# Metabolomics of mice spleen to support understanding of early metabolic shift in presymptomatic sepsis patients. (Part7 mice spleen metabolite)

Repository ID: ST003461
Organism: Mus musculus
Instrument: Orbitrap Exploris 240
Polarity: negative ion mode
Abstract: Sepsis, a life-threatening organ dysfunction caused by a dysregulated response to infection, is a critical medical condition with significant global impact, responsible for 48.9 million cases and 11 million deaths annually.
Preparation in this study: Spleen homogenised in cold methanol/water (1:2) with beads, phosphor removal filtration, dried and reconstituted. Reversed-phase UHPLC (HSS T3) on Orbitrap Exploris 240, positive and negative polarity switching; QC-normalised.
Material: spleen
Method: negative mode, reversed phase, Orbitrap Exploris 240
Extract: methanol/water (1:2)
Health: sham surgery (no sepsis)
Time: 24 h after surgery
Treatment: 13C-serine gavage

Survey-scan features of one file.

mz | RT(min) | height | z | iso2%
205.840 | 1.52 | 3.6e5 | - | -
197.902 | 1.52 | 3.2e5 | - | -
137.899 | 1.52 | 2.8e5 | - | -
219.846 | 1.52 | 1.6e5 | - | -
304.869 | 1.52 | 1.6e5 | - | -
348.859 | 1.52 | 1.5e5 | - | -
163.847 | 1.52 | 1.4e5 | - | -
161.850 | 1.52 | 1.4e5 | - | -
197.808 | 1.52 | 1.3e5 | - | -
229.874 | 1.52 | 1.2e5 | - | -
163.941 | 1.52 | 1.1e5 | - | -
209.834 | 1.52 | 1.1e5 | - | -
221.843 | 1.52 | 1.1e5 | - | -
123.902 | 1.52 | 1.0e5 | - | -
199.899 | 1.52 | 1.0e5 | - | -
179.936 | 1.52 | 9.8e4 | - | -
257.819 | 1.52 | 9.5e4 | - | -
255.822 | 1.52 | 9.1e4 | - | -
219.863 | 1.52 | 8.8e4 | - | -
223.902 | 1.52 | 8.2e4 | - | -
257.915 | 1.52 | 7.9e4 | - | -
129.867 | 1.52 | 7.8e4 | - | -
199.805 | 1.52 | 7.3e4 | - | -
239.903 | 1.52 | 7.1e4 | - | -
213.873 | 1.52 | 6.5e4 | - | -
100.934 | 1.53 | 4.4e5 | - | -
129.936 | 1.53 | 3.0e5 | - | -
302.055 | 1.53 | 2.8e5 | - | -
101.941 | 1.53 | 1.2e5 | - | -
271.105 | 1.53 | 1.1e5 | - | -
258.075 | 1.54 | 4.7e5 | - | -
246.110 | 1.54 | 4.4e5 | - | -
222.098 | 1.54 | 4.4e5 | - | -
336.091 | 1.54 | 4.0e5 | - | -
533.106 | 1.54 | 3.8e5 | - | -
188.941 | 1.54 | 2.8e5 | - | -
130.062 | 1.54 | 2.4e5 | - | -
229.937 | 1.54 | 1.7e5 | - | -
185.947 | 1.54 | 1.6e5 | - | -
143.952 | 1.54 | 1.4e5 | - | -
141.936 | 1.54 | 8.4e4 | - | -
175.072 | 1.54 | 8.2e4 | - | -
141.067 | 1.54 | 7.7e4 | - | -
233.936 | 1.54 | 7.0e4 | - | -
143.936 | 1.54 | 6.7e4 | - | -
145.062 | 1.55 | 4.6e5 | - | -
89.024 | 1.55 | 3.8e5 | - | -
85.030 | 1.55 | 3.2e5 | - | -
71.014 | 1.55 | 3.2e5 | - | -
279.036 | 1.55 | 3.1e5 | - | -
175.025 | 1.55 | 2.8e5 | - | -
87.009 | 1.55 | 1.8e5 | - | -
205.035 | 1.55 | 1.7e5 | - | -
157.931 | 1.55 | 1.7e5 | - | -
146.046 | 1.55 | 1.3e5 | - | -
162.982 | 1.55 | 1.2e5 | - | -
250.003 | 1.55 | 1.2e5 | - | -
201.071 | 1.55 | 1.2e5 | - | -
322.115 | 1.55 | 9.7e4 | - | -
295.031 | 1.55 | 9.5e4 | - | -
132.030 | 1.55 | 9.4e4 | - | -
101.024 | 1.55 | 8.2e4 | - | -
105.019 | 1.55 | 7.4e4 | - | -
145.014 | 1.55 | 6.8e4 | - | -
189.940 | 1.55 | 6.6e4 | - | -
271.002 | 1.55 | 6.3e4 | - | -
365.036 | 1.56 | 5.6e5 | - | -
229.048 | 1.56 | 4.5e5 | - | -
445.158 | 1.56 | 3.9e5 | - | -
210.983 | 1.56 | 1.9e5 | - | -
355.009 | 1.56 | 1.6e5 | - | -
236.005 | 1.56 | 1.5e5 | - | -
331.948 | 1.56 | 1.5e5 | - | -
237.025 | 1.56 | 1.0e5 | - | -
83.014 | 1.56 | 8.7e4 | - | -
435.958 | 1.58 | 1.3e5 | - | -
353.056 | 1.58 | 1.2e5 | - | -
335.942 | 1.58 | 8.3e4 | - | -
471.935 | 1.58 | 6.2e4 | - | -
358.045 | 1.59 | 5.0e5 | 1 | -
289.937 | 1.59 | 1.0e5 | - | -
115.004 | 1.60 | 4.3e5 | - | -
125.018 | 1.61 | 9.4e4 | - | -
221.902 | 1.61 | 7.3e4 | - | -
329.008 | 1.62 | 9.6e4 | - | -
221.060 | 1.62 | 8.9e4 | - | -
343.995 | 1.63 | 9.3e4 | 1 | -
350.109 | 1.63 | 6.2e4 | - | -
135.902 | 1.64 | 4.2e5 | - | -
315.885 | 1.65 | 2.8e5 | - | -
317.882 | 1.65 | 1.7e5 | 1 | 18
325.913 | 1.65 | 9.8e4 | - | -
279.908 | 1.67 | 9.2e4 | - | -
533.222 | 1.67 | 8.3e4 | 1 | -
215.104 | 1.67 | 6.1e4 | - | -
249.055 | 1.68 | 9.2e4 | - | -
100.934 | 1.69 | 4.6e5 | - | -
129.936 | 1.69 | 2.9e5 | - | -
144.923 | 1.69 | 1.3e5 | - | -
173.926 | 1.69 | 1.2e5 | - | -
85.947 | 1.69 | 9.5e4 | - | -
119.908 | 1.69 | 9.4e4 | - | -
255.822 | 1.69 | 9.3e4 | - | -
129.867 | 1.70 | 8.1e4 | - | -
192.034 | 1.70 | 7.0e4 | - | -
270.911 | 1.72 | 2.1e5 | - | -
146.046 | 1.72 | 1.8e5 | - | -
272.908 | 1.72 | 1.3e5 | - | -
290.968 | 1.72 | 8.1e4 | - | -
280.940 | 1.73 | 1.3e5 | - | -
257.819 | 1.73 | 8.4e4 | - | -
207.837 | 1.74 | 3.8e5 | - | -
163.847 | 1.74 | 1.5e5 | - | -
209.834 | 1.74 | 1.4e5 | - | -
238.875 | 1.74 | 8.5e4 | - | -
189.870 | 1.74 | 7.7e4 | - | -
213.873 | 1.74 | 7.3e4 | - | -
123.878 | 1.74 | 6.6e4 | - | -
205.840 | 1.75 | 3.8e5 | - | -
219.845 | 1.75 | 1.9e5 | - | -
161.850 | 1.75 | 1.5e5 | - | -
123.902 | 1.75 | 1.5e5 | - | -
221.842 | 1.75 | 1.3e5 | - | -
187.874 | 1.75 | 1.1e5 | - | -
197.808 | 1.75 | 1.1e5 | - | -
156.078 | 1.75 | 6.3e4 | - | -
132.868 | 1.76 | 4.9e5 | - | -
197.902 | 1.76 | 4.0e5 | - | -
155.874 | 1.76 | 2.4e5 | - | -
229.874 | 1.76 | 2.3e5 | - | -
199.899 | 1.76 | 1.5e5 | - | -
134.988 | 1.76 | 1.4e5 | - | -
223.902 | 1.76 | 1.3e5 | - | -
153.913 | 1.76 | 1.2e5 | - | -
180.900 | 1.76 | 1.2e5 | - | -
219.863 | 1.76 | 1.2e5 | - | -
180.973 | 1.76 | 1.1e5 | - | -
511.793 | 1.76 | 1.1e5 | 1 | -
256.955 | 1.76 | 9.9e4 | - | -
465.787 | 1.76 | 8.9e4 | 1 | -
248.904 | 1.76 | 7.5e4 | - | -
344.866 | 1.76 | 7.3e4 | - | -
91.912 | 1.76 | 6.6e4 | - | -
261.942 | 1.76 | 6.4e4 | - | -
185.093 | 1.77 | 1.9e5 | - | -
163.941 | 1.77 | 1.8e5 | - | -
179.936 | 1.77 | 1.4e5 | - | -
101.941 | 1.77 | 1.4e5 | - | -
195.811 | 1.77 | 1.0e5 | - | -
133.907 | 1.77 | 9.1e4 | - | -
303.913 | 1.77 | 7.9e4 | - | -
231.871 | 1.77 | 7.3e4 | - | -
293.885 | 1.77 | 6.7e4 | - | -
148.879 | 1.77 | 6.6e4 | - | -
102.934 | 1.77 | 6.6e4 | - | -
198.936 | 1.79 | 4.5e5 | - | -
134.865 | 1.79 | 4.1e5 | - | -
375.037 | 1.79 | 2.2e5 | 1 | -
365.008 | 1.79 | 2.0e5 | - | -
239.903 | 1.79 | 1.8e5 | - | -
136.863 | 1.79 | 1.6e5 | - | -
157.872 | 1.79 | 1.5e5 | - | -
354.979 | 1.79 | 1.4e5 | - | -
336.859 | 1.79 | 1.1e5 | - | -
307.856 | 1.79 | 9.6e4 | - | -
356.976 | 1.79 | 8.0e4 | - | -
330.040 | 1.79 | 8.0e4 | - | -
187.861 | 1.79 | 7.5e4 | - | -
257.914 | 1.79 | 7.4e4 | - | -
116.928 | 1.80 | 1.7e5 | - | -
170.941 | 1.80 | 1.4e5 | - | -
136.910 | 1.80 | 1.3e5 | - | -
183.848 | 1.80 | 7.4e4 | - | -
748.397 | 1.81 | 7.6e4 | - | -
251.115 | 1.82 | 3.7e5 | - | -
446.111 | 1.82 | 8.4e4 | - | -
229.937 | 1.82 | 8.3e4 | - | -
329.990 | 1.82 | 6.7e4 | - | -
361.010 | 1.82 | 6.2e4 | - | -
251.973 | 1.83 | 4.9e5 | 1 | 24
322.039 | 1.83 | 4.6e5 | 1 | 31
419.933 | 1.83 | 4.2e5 | 1 | 5
400.055 | 1.83 | 3.9e5 | 1 | -
349.120 | 1.83 | 3.9e5 | 1 | -
330.072 | 1.83 | 3.6e5 | - | -
517.134 | 1.83 | 2.2e5 | - | -
241.945 | 1.83 | 1.8e5 | - | -
286.062 | 1.83 | 1.7e5 | - | -
173.009 | 1.83 | 1.7e5 | - | -
303.005 | 1.83 | 1.5e5 | - | -
491.007 | 1.83 | 1.5e5 | - | -
278.049 | 1.83 | 1.5e5 | - | -
373.927 | 1.83 | 1.4e5 | 1 | -
103.920 | 1.83 | 1.3e5 | - | -
407.016 | 1.83 | 1.2e5 | - | -
242.015 | 1.83 | 1.2e5 | - | -
653.940 | 1.83 | 1.2e5 | 1 | -
243.941 | 1.83 | 1.1e5 | - | -
341.083 | 1.83 | 1.1e5 | - | -
359.151 | 1.83 | 1.1e5 | - | -
303.114 | 1.83 | 1.0e5 | - | -
232.041 | 1.83 | 1.0e5 | - | -
89.941 | 1.83 | 1.0e5 | - | -
133.014 | 1.83 | 9.9e4 | - | -
198.994 | 1.83 | 9.6e4 | - | -
529.085 | 1.83 | 9.4e4 | - | -
208.972 | 1.83 | 9.1e4 | - | -
439.118 | 1.83 | 9.0e4 | - | -
335.076 | 1.83 | 8.9e4 | - | -
205.968 | 1.83 | 8.7e4 | - | -
191.020 | 1.83 | 8.6e4 | - | -
349.058 | 1.83 | 8.5e4 | - | -
87.925 | 1.83 | 8.5e4 | - | -
345.045 | 1.83 | 8.2e4 | - | -
286.082 | 1.83 | 7.7e4 | 1 | -
218.012 | 1.83 | 7.6e4 | - | -
215.996 | 1.83 | 7.5e4 | - | -
215.009 | 1.83 | 7.4e4 | - | -
268.015 | 1.83 | 7.0e4 | - | -
376.078 | 1.83 | 6.8e4 | - | -
407.932 | 1.83 | 6.6e4 | - | -
234.007 | 1.83 | 6.6e4 | - | -
466.137 | 1.83 | 6.4e4 | - | -
202.989 | 1.83 | 6.2e4 | - | -
319.961 | 1.83 | 6.0e4 | - | -
446.061 | 1.84 | 3.4e5 | 1 | -
250.965 | 1.84 | 2.9e5 | - | -
307.000 | 1.84 | 9.4e4 | - | -
252.963 | 1.84 | 8.0e4 | - | -
258.999 | 1.84 | 8.0e4 | - | -
328.982 | 1.85 | 1.8e5 | - | -
240.937 | 1.85 | 1.4e5 | - | -
143.935 | 1.85 | 1.2e5 | - | -
582.866 | 1.85 | 8.9e4 | 1 | -
242.934 | 1.85 | 8.7e4 | - | -
318.953 | 1.85 | 7.3e4 | - | -
374.987 | 1.85 | 6.9e4 | - | -
273.972 | 1.85 | 6.1e4 | - | -
285.103 | 1.86 | 1.4e5 | - | -
217.866 | 1.88 | 4.6e5 | - | -
127.870 | 1.88 | 3.9e5 | - | -
207.837 | 1.88 | 2.2e5 | - | -
205.840 | 1.88 | 2.1e5 | - | -
163.847 | 1.88 | 8.4e4 | - | -
209.834 | 1.88 | 7.6e4 | - | -
243.099 | 1.89 | 1.8e5 | - | -
291.956 | 1.89 | 7.7e4 | - | -
233.078 | 1.89 | 6.3e4 | - | -
89.024 | 1.90 | 3.1e5 | - | -
348.859 | 1.90 | 2.3e5 | - | -
304.869 | 1.90 | 2.3e5 | 1 | -
232.931 | 1.90 | 1.7e5 | - | -
415.184 | 1.90 | 8.4e4 | - | -
419.100 | 1.90 | 8.0e4 | - | -
460.126 | 1.91 | 4.8e5 | 1 | -
303.029 | 1.91 | 2.4e5 | - | -
293.000 | 1.91 | 2.3e5 | - | -
291.992 | 1.91 | 2.3e5 | - | -
206.114 | 1.91 | 2.0e5 | - | -
317.097 | 1.91 | 1.8e5 | - | -
302.021 | 1.91 | 1.8e5 | - | -
305.029 | 1.91 | 1.6e5 | - | -
331.962 | 1.91 | 1.1e5 | - | -
286.026 | 1.91 | 1.1e5 | - | -
344.032 | 1.91 | 9.1e4 | - | -
319.073 | 1.91 | 8.6e4 | - | -
274.859 | 1.91 | 8.5e4 | - | -
294.998 | 1.91 | 7.9e4 | - | -
325.973 | 1.91 | 7.8e4 | - | -
395.131 | 1.91 | 7.7e4 | - | -
293.989 | 1.91 | 7.2e4 | - | -
307.025 | 1.91 | 6.4e4 | - | -
372.098 | 1.91 | 6.3e4 | - | -
157.931 | 1.92 | 6.4e4 | - | -
160.842 | 1.93 | 4.0e5 | 1 | 101
272.958 | 1.93 | 2.3e5 | - | -
258.978 | 1.93 | 2.0e5 | - | -
304.984 | 1.93 | 1.8e5 | - | -
239.903 | 1.93 | 1.3e5 | - | -
463.923 | 1.93 | 1.1e5 | - | -
305.992 | 1.93 | 1.1e5 | - | -
128.035 | 1.93 | 1.1e5 | - | -
192.034 | 1.93 | 1.0e5 | - | -
339.838 | 1.93 | 9.1e4 | 1 | 37
228.968 | 1.93 | 6.7e4 | - | -
262.929 | 1.93 | 6.5e4 | - | -
126.881 | 1.94 | 1.5e5 | - | -
178.018 | 1.94 | 1.4e5 | - | -
164.836 | 1.94 | 1.3e5 | - | -
170.871 | 1.94 | 1.3e5 | - | -
187.861 | 1.94 | 9.7e4 | - | -
128.878 | 1.94 | 9.2e4 | - | -
183.848 | 1.94 | 8.6e4 | - | -
172.868 | 1.94 | 8.3e4 | - | -
189.858 | 1.94 | 7.1e4 | - | -
238.858 | 1.94 | 6.9e4 | - | -
244.167 | 1.95 | 4.1e5 | 1 | -
229.874 | 1.95 | 2.0e5 | - | -
171.077 | 1.95 | 1.4e5 | - | -
256.955 | 1.95 | 8.8e4 | - | -
274.141 | 1.97 | 5.1e5 | 1 | -
200.068 | 1.97 | 8.3e4 | - | -
170.833 | 1.97 | 7.4e4 | - | -
235.039 | 1.97 | 6.4e4 | - | -
203.067 | 1.98 | 1.2e5 | - | -
355.910 | 1.98 | 1.1e5 | - | -
119.908 | 1.98 | 7.0e4 | - | -
85.947 | 1.98 | 6.7e4 | - | -
315.941 | 1.98 | 6.2e4 | - | -
116.929 | 1.99 | 2.2e5 | - | -
353.913 | 1.99 | 9.9e4 | - | -
321.930 | 1.99 | 8.6e4 | - | -
340.943 | 1.99 | 8.0e4 | - | -
395.953 | 1.99 | 6.5e4 | - | -
100.934 | 2.00 | 3.1e5 | - | -
173.926 | 2.00 | 1.1e5 | - | -
223.902 | 2.00 | 1.1e5 | - | -
270.157 | 2.00 | 1.1e5 | - | -
201.088 | 2.00 | 9.9e4 | 1 | -
144.923 | 2.00 | 9.2e4 | 1 | -
233.078 | 2.00 | 6.9e4 | - | -
179.936 | 2.01 | 1.1e5 | - | -
511.793 | 2.01 | 1.0e5 | - | -
231.871 | 2.01 | 8.2e4 | - | -
123.902 | 2.03 | 1.4e5 | - | -
465.787 | 2.03 | 7.2e4 | 1 | 14
248.904 | 2.03 | 6.3e4 | - | -
205.840 | 2.04 | 5.0e5 | 1 | 106
197.902 | 2.04 | 4.4e5 | - | -
219.845 | 2.04 | 2.2e5 | - | -
163.847 | 2.04 | 2.0e5 | - | -
161.850 | 2.04 | 2.0e5 | - | -
209.834 | 2.04 | 1.6e5 | - | -
219.863 | 2.04 | 1.6e5 | - | -
187.874 | 2.04 | 1.5e5 | - | -
221.842 | 2.04 | 1.5e5 | - | -
199.899 | 2.04 | 1.5e5 | - | -
129.867 | 2.04 | 1.2e5 | - | -
153.913 | 2.04 | 1.1e5 | - | -
189.871 | 2.04 | 1.1e5 | - | -
238.875 | 2.04 | 9.4e4 | - | -
307.856 | 2.04 | 8.7e4 | - | -
213.873 | 2.04 | 8.0e4 | - | -
123.878 | 2.04 | 7.9e4 | - | -
148.879 | 2.04 | 7.7e4 | - | -
293.885 | 2.04 | 7.5e4 | - | -
143.884 | 2.04 | 7.2e4 | - | -
265.890 | 2.04 | 6.9e4 | - | -
228.846 | 2.04 | 6.5e4 | - | -
165.844 | 2.04 | 6.4e4 | - | -
283.856 | 2.04 | 6.3e4 | - | -
91.912 | 2.04 | 6.2e4 | - | -
303.913 | 2.04 | 6.1e4 | - | -
197.808 | 2.05 | 1.4e5 | - | -
195.811 | 2.05 | 1.3e5 | - | -
255.822 | 2.05 | 1.2e5 | - | -
257.819 | 2.05 | 1.1e5 | - | -
199.805 | 2.05 | 6.4e4 | - | -
116.928 | 2.06 | 2.0e5 | - | -
213.889 | 2.08 | 3.1e5 | - | -
215.886 | 2.08 | 2.0e5 | - | -
249.055 | 2.08 | 1.4e5 | - | -
169.899 | 2.08 | 8.4e4 | - | -
178.920 | 2.09 | 3.7e5 | - | -
232.976 | 2.09 | 2.2e5 | - | -
188.949 | 2.09 | 1.7e5 | - | -
233.947 | 2.09 | 1.3e5 | - | -
180.917 | 2.09 | 1.1e5 | - | -
332.900 | 2.09 | 9.5e4 | - | -
420.916 | 2.09 | 8.7e4 | 1 | -
389.168 | 2.09 | 8.3e4 | - | -
392.885 | 2.09 | 7.9e4 | 1 | -
377.898 | 2.09 | 7.7e4 | - | -
376.926 | 2.09 | 6.2e4 | - | -
464.943 | 2.09 | 6.1e4 | - | -
334.880 | 2.09 | 6.0e4 | - | -
186.046 | 2.10 | 3.5e5 | - | -
346.880 | 2.10 | 2.1e5 | 1 | -
268.978 | 2.10 | 2.0e5 | - | -
229.952 | 2.10 | 2.0e5 | 1 | 12
187.978 | 2.10 | 1.8e5 | - | -
313.005 | 2.10 | 1.3e5 | - | -
203.014 | 2.10 | 1.2e5 | - | -
229.972 | 2.10 | 1.1e5 | - | -
144.959 | 2.10 | 1.1e5 | - | -
185.963 | 2.10 | 1.0e5 | - | -
115.021 | 2.10 | 8.1e4 | - | -
214.897 | 2.10 | 7.1e4 | - | -
173.963 | 2.11 | 5.1e5 | - | -
227.937 | 2.11 | 3.3e5 | - | -
244.968 | 2.11 | 3.0e5 | - | -
155.952 | 2.11 | 2.3e5 | - | -
374.042 | 2.11 | 1.6e5 | 1 | -
201.958 | 2.11 | 1.5e5 | - | -
183.947 | 2.11 | 1.4e5 | - | -
199.978 | 2.11 | 1.4e5 | - | -
241.974 | 2.11 | 1.4e5 | - | -
99.926 | 2.11 | 1.2e5 | - | -
225.957 | 2.11 | 1.1e5 | - | -
172.947 | 2.11 | 7.2e4 | - | -
